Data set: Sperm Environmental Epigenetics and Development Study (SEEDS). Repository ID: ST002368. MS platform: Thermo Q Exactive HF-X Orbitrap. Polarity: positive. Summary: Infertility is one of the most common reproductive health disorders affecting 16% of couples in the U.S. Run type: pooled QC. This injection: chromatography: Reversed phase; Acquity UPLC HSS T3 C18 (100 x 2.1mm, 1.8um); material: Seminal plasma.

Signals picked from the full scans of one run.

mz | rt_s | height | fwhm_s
407.2403 | 645 | 1.3e7 | 5
392.2429 | 645 | 1.0e6 | 5
271.2055 | 648 | 6.3e6 | 4
257.1534 | 648 | 5.7e6 | 4
349.2371 | 648 | 3.5e6 | 6
331.2266 | 648 | 3.3e6 | 4
107.0492 | 648 | 1.9e6 | 6
129.0700 | 648 | 1.8e6 | 6
388.1330 | 648 | 1.6e6 | 4
105.0700 | 648 | 1.4e6 | 7
117.0699 | 648 | 1.4e6 | 6
143.0856 | 648 | 1.3e6 | 6
145.1013 | 648 | 1.3e6 | 6
201.1274 | 648 | 1.3e6 | 6
131.0857 | 648 | 1.2e6 | 6
367.2089 | 648 | 1.2e6 | 9
391.1790 | 649 | 2.6e7 | 4
407.1515 | 649 | 6.9e6 | 4
498.2851 | 649 | 6.6e6 | 4
397.1960 | 649 | 6.3e6 | 4
275.1640 | 649 | 6.3e6 | 4
281.1898 | 649 | 4.7e6 | 4
409.1518 | 649 | 4.4e6 | 4
289.2160 | 649 | 4.3e6 | 4
93.8018 | 649 | 2.8e6 | 4
420.1593 | 649 | 2.5e6 | 4
386.1993 | 649 | 2.4e6 | 9
289.1796 | 649 | 2.2e6 | 6
406.1436 | 649 | 1.9e6 | 4
307.1902 | 649 | 1.9e6 | 9
417.2247 | 649 | 1.8e6 | 8
411.1473 | 649 | 1.6e6 | 4
221.1147 | 649 | 1.5e6 | 8
147.0805 | 649 | 1.4e6 | 4
107.0856 | 649 | 1.3e6 | 7
359.2215 | 649 | 1.2e6 | 8
377.2306 | 649 | 1.2e6 | 6
438.1699 | 649 | 1.1e6 | 6
133.0649 | 649 | 1.1e6 | 6
115.0543 | 649 | 1.0e6 | 4
163.1118 | 649 | 1.0e6 | 12
287.1963 | 649 | 9.0e5 | 11
219.1380 | 649 | 8.3e5 | 7
347.1827 | 651 | 5.9e6 | 6
168.0080 | 651 | 1.6e6 | 133
163.9766 | 652 | 2.4e7 | 21
446.2901 | 652 | 3.0e6 | 14
393.2245 | 654 | 3.5e6 | 6
405.2247 | 654 | 2.3e6 | 8
442.2257 | 654 | 1.9e6 | 5
223.1304 | 654 | 1.4e6 | 12
237.1096 | 654 | 1.3e6 | 6
209.1511 | 654 | 1.2e6 | 5
177.0183 | 654 | 8.6e5 | 130
241.1409 | 656 | 1.8e7 | 6
132.9583 | 656 | 1.1e7 | 8
209.1148 | 656 | 9.1e6 | 6
187.1329 | 656 | 5.8e6 | 6
109.1013 | 656 | 4.3e6 | 6
407.2403 | 656 | 4.3e6 | 6
500.3008 | 656 | 2.4e6 | 8
116.9840 | 656 | 1.3e6 | 43
361.2371 | 657 | 1.9e7 | 6
349.1984 | 657 | 1.5e7 | 6
343.2266 | 657 | 1.5e7 | 6
379.2477 | 657 | 1.2e7 | 6
325.2161 | 657 | 6.2e6 | 6
435.2055 | 657 | 5.5e6 | 6
291.1953 | 657 | 3.8e6 | 8
273.1847 | 657 | 3.6e6 | 9
375.2141 | 659 | 1.4e7 | 6
391.1791 | 659 | 1.5e6 | 6
268.1882 | 660 | 2.1e6 | 6
236.1620 | 660 | 1.9e6 | 6
214.1801 | 660 | 1.5e6 | 6
163.0754 | 660 | 1.2e6 | 16
163.9767 | 663 | 2.4e7 | 74
132.9583 | 663 | 1.2e7 | 42
421.2560 | 663 | 6.4e6 | 6
345.2423 | 663 | 3.8e6 | 8
179.1044 | 663 | 3.4e6 | 8
139.0547 | 663 | 2.4e6 | 133
480.2747 | 663 | 1.5e6 | 6
156.9529 | 663 | 1.0e6 | 130
118.1227 | 665 | 2.7e7 | 32
196.0029 | 665 | 2.3e7 | 95
163.1119 | 665 | 2.2e6 | 5
83.0216 | 665 | 1.6e6 | 26
157.1224 | 665 | 1.3e6 | 10
88.9910 | 665 | 1.0e6 | 390
261.1097 | 666 | 1.3e7 | 6
197.1149 | 666 | 2.2e6 | 6
273.1848 | 668 | 2.9e6 | 6
237.1461 | 670 | 6.5e6 | 6
261.1849 | 670 | 4.9e6 | 5
419.2405 | 670 | 1.8e6 | 11
245.0785 | 671 | 5.8e6 | 8
149.0233 | 671 | 4.3e6 | 6
163.0391 | 671 | 2.0e6 | 6
181.0496 | 671 | 1.8e6 | 6
223.0960 | 671 | 1.3e6 | 6
169.1206 | 671 | 8.8e5 | 9
161.9814 | 673 | 1.7e6 | 297
145.0496 | 674 | 9.1e5 | 23
273.1847 | 676 | 2.6e7 | 6
399.2140 | 676 | 1.4e7 | 6
323.2215 | 676 | 8.6e6 | 7
305.2110 | 676 | 5.5e6 | 10
359.2214 | 676 | 5.2e6 | 9
365.1634 | 676 | 4.7e6 | 7
263.2004 | 676 | 3.8e6 | 4
91.0543 | 676 | 3.5e6 | 13
377.2296 | 676 | 3.5e6 | 4
411.1690 | 676 | 2.7e6 | 10
303.1565 | 676 | 2.4e6 | 9
301.2160 | 676 | 1.9e6 | 6
119.0856 | 676 | 1.7e6 | 9
135.0805 | 676 | 1.7e6 | 7
417.2248 | 676 | 1.0e6 | 10
319.2267 | 676 | 1.0e6 | 4
193.1224 | 676 | 1.0e6 | 12
165.0911 | 676 | 9.6e5 | 9
147.1170 | 676 | 8.9e5 | 18
275.2004 | 677 | 2.2e7 | 4
293.2109 | 677 | 1.7e7 | 4
311.2215 | 677 | 1.7e7 | 4
249.1848 | 677 | 9.3e6 | 4
231.1743 | 677 | 7.4e6 | 4
213.1461 | 677 | 7.0e6 | 6
159.1169 | 677 | 3.0e6 | 4
135.1169 | 677 | 1.5e6 | 7
203.1795 | 677 | 1.2e6 | 6
239.1253 | 679 | 1.6e7 | 4
177.1274 | 679 | 2.5e6 | 4
341.2110 | 680 | 2.6e6 | 12
245.0784 | 682 | 1.8e7 | 6
239.1617 | 682 | 9.8e6 | 9
149.0233 | 682 | 4.8e6 | 6
177.0547 | 682 | 3.2e6 | 4
223.0964 | 682 | 2.1e6 | 6
181.0495 | 682 | 1.9e6 | 6
163.0390 | 682 | 1.8e6 | 6
217.1799 | 682 | 1.2e6 | 6
421.2561 | 683 | 1.0e7 | 4
397.1897 | 683 | 8.1e6 | 4
373.1984 | 683 | 7.3e6 | 8
247.1692 | 683 | 7.2e6 | 7
213.1638 | 683 | 5.7e6 | 6
129.0700 | 683 | 5.4e6 | 4
131.0857 | 683 | 4.6e6 | 6
371.1821 | 683 | 4.1e6 | 6
227.1794 | 683 | 3.2e6 | 15
255.1742 | 683 | 3.1e6 | 10
143.0857 | 683 | 2.5e6 | 6
117.0700 | 683 | 2.4e6 | 4
105.0700 | 683 | 2.1e6 | 12
145.1013 | 683 | 2.0e6 | 4
157.1013 | 683 | 2.0e6 | 6
175.1119 | 683 | 1.9e6 | 6
237.1849 | 683 | 1.8e6 | 6
128.0622 | 683 | 1.8e6 | 6
133.1013 | 683 | 1.7e6 | 12
161.0962 | 683 | 1.3e6 | 6
187.1482 | 683 | 1.3e6 | 7
171.1169 | 683 | 1.0e6 | 13
177.0911 | 683 | 9.4e5 | 15
193.0385 | 685 | 2.3e6 | 107
436.3058 | 686 | 3.6e6 | 6
317.2110 | 686 | 1.6e6 | 8
403.2115 | 688 | 1.2e7 | 6
443.2041 | 688 | 6.1e6 | 5
385.2007 | 688 | 2.1e6 | 6
194.0076 | 688 | 1.5e6 | 133
158.9641 | 688 | 1.1e6 | 129
120.9794 | 689 | 1.7e7 | 82
434.2901 | 689 | 9.4e6 | 8
255.1565 | 689 | 8.7e6 | 6
223.1304 | 689 | 5.5e6 | 6
215.1642 | 689 | 3.6e6 | 6
245.9852 | 689 | 1.5e6 | 109
183.1380 | 689 | 1.1e6 | 6
137.1326 | 689 | 8.9e5 | 10
90.9767 | 689 | 8.4e5 | 130
227.9747 | 691 | 8.9e5 | 239
373.1984 | 694 | 2.6e7 | 9
333.2058 | 694 | 1.1e7 | 11
315.1954 | 694 | 1.1e7 | 9
297.1848 | 694 | 7.4e6 | 5
158.1538 | 694 | 6.3e6 | 6
389.1634 | 694 | 3.0e6 | 5
180.1360 | 696 | 2.1e7 | 5
159.1574 | 696 | 5.6e6 | 5
401.2298 | 696 | 3.7e6 | 5
361.2372 | 696 | 2.2e6 | 6
113.0598 | 696 | 1.2e6 | 6
257.1531 | 697 | 1.1e7 | 5
349.1984 | 697 | 1.3e6 | 8
116.9840 | 697 | 1.2e6 | 8
145.0496 | 697 | 9.9e5 | 9
263.1640 | 699 | 6.4e6 | 5
